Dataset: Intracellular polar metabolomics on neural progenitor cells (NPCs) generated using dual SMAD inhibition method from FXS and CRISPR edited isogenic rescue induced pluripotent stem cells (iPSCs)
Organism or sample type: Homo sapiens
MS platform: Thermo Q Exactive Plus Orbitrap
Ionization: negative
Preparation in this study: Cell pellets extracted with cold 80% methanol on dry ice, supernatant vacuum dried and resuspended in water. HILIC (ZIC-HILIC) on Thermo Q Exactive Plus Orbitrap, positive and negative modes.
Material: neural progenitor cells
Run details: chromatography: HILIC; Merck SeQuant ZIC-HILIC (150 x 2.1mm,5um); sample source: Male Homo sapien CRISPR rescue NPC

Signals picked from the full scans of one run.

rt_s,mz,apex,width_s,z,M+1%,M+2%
461,319.006,4.3e5,6,1,13,34
461,378.098,1.1e5,15,-,-,-
461,318.010,9.0e4,7,-,-,-
461,230.904,7.7e4,6,-,-,-
462,105.018,5.5e5,31,-,-,-
462,239.077,5.1e5,10,1,8,-
462,149.044,4.3e5,21,-,-,-
462,146.045,4.1e5,13,-,-,-
462,361.007,3.8e5,5,1,13,-
462,283.030,3.7e5,7,-,-,-
462,154.061,2.3e5,9,-,-,-
462,244.023,2.2e5,9,-,-,-
462,218.103,1.8e5,19,-,-,-
462,132.041,1.8e5,19,-,-,-
462,130.013,1.5e5,14,-,-,-
462,282.033,9.8e4,6,-,-,-
462,358.126,8.1e4,17,-,-,-
462,360.011,1.1e5,6,-,-,-
463,134.893,6.4e5,11,-,-,-
463,190.035,5.4e5,30,-,-,-
463,293.176,2.7e5,11,1,20,-
463,130.035,2.0e5,23,-,-,-
463,211.973,1.8e5,7,-,-,-
463,161.008,1.6e5,10,-,-,-
463,213.970,1.5e5,6,-,-,-
463,138.019,1.4e5,48,-,-,-
463,130.956,1.3e5,26,-,-,-
463,133.045,1.1e5,13,-,-,-
463,245.078,1.0e5,6,-,-,-
463,120.028,9.2e4,6,-,-,-
463,132.029,9.1e4,9,-,-,-
463,135.894,8.0e4,7,-,-,-
464,369.121,2.4e5,6,1,14,-
464,332.045,1.4e5,12,1,29,-
465,74.023,8.4e5,7,-,-,-
465,199.804,8.0e5,9,-,-,-
465,116.034,3.2e5,65,-,-,-
465,164.835,2.8e5,7,-,-,-
465,91.029,2.7e5,4,-,-,-
465,167.836,2.0e5,6,-,-,-
465,201.801,1.9e5,10,-,-,-
465,245.007,1.6e5,6,-,-,-
465,82.945,1.5e5,27,-,-,-
465,170.832,1.5e5,13,-,-,-
465,192.022,1.4e5,33,-,-,-
465,295.007,1.4e5,11,-,-,-
465,168.835,7.9e4,7,-,-,-
465,256.059,7.8e4,10,-,-,-
465,150.055,7.4e4,10,-,-,-
466,170.081,9.4e4,13,-,-,-
466,257.939,8.8e4,6,-,-,-
466,167.057,7.6e4,10,-,-,-
466,126.018,7.6e4,7,-,-,-
468,96.976,8.5e5,6,-,-,-
468,293.010,2.7e5,14,1,13,-
468,230.997,1.5e5,10,-,-,-
468,176.009,1.3e5,9,-,-,-
469,257.819,3.6e5,5,-,-,-
469,255.822,3.3e5,5,-,-,-
469,347.075,3.2e5,14,1,14,33
469,160.060,3.1e5,26,-,-,-
469,193.065,3.1e5,13,-,-,-
469,72.008,2.3e5,16,-,-,-
469,227.008,1.2e5,7,-,-,-
469,179.034,1.1e5,33,-,-,-
469,91.039,1.1e5,16,-,-,-
469,259.816,9.9e4,6,-,-,-
469,143.070,8.5e4,7,-,-,-
469,163.049,7.4e4,7,-,-,-
471,211.001,4.8e5,11,-,-,-
471,152.034,1.0e5,26,-,-,-
471,127.003,9.6e4,17,-,-,-
471,229.002,9.5e4,4,-,-,-
471,165.066,9.2e4,13,-,-,-
471,158.030,8.8e4,6,-,-,-
471,664.118,6.2e5,11,1,23,5
472,91.029,8.2e5,17,-,-,-
472,166.053,8.1e5,62,-,-,-
472,230.067,5.3e5,10,1,9,9
472,142.050,5.1e5,67,-,-,-
472,175.062,4.4e5,18,-,-,-
472,147.067,3.9e5,17,-,-,-
472,162.066,3.0e5,18,-,-,-
472,177.040,2.7e5,14,-,-,-
472,174.066,2.2e5,11,-,-,-
472,99.019,2.0e5,9,-,-,-
472,200.093,2.0e5,16,-,-,-
472,164.046,1.8e5,16,-,-,-
472,212.094,1.6e5,16,-,-,-
472,138.066,1.6e5,10,-,-,-
472,205.072,1.6e5,11,-,-,-
472,166.061,1.4e5,7,-,-,-
472,123.019,1.3e5,17,-,-,-
472,180.066,1.3e5,36,-,-,-
472,197.092,1.2e5,7,-,-,-
472,111.055,1.2e5,9,-,-,-
472,119.060,1.1e5,14,-,-,-
472,181.050,1.1e5,16,-,-,-
472,178.061,1.0e5,9,-,-,-
472,152.045,1.0e5,6,-,-,-
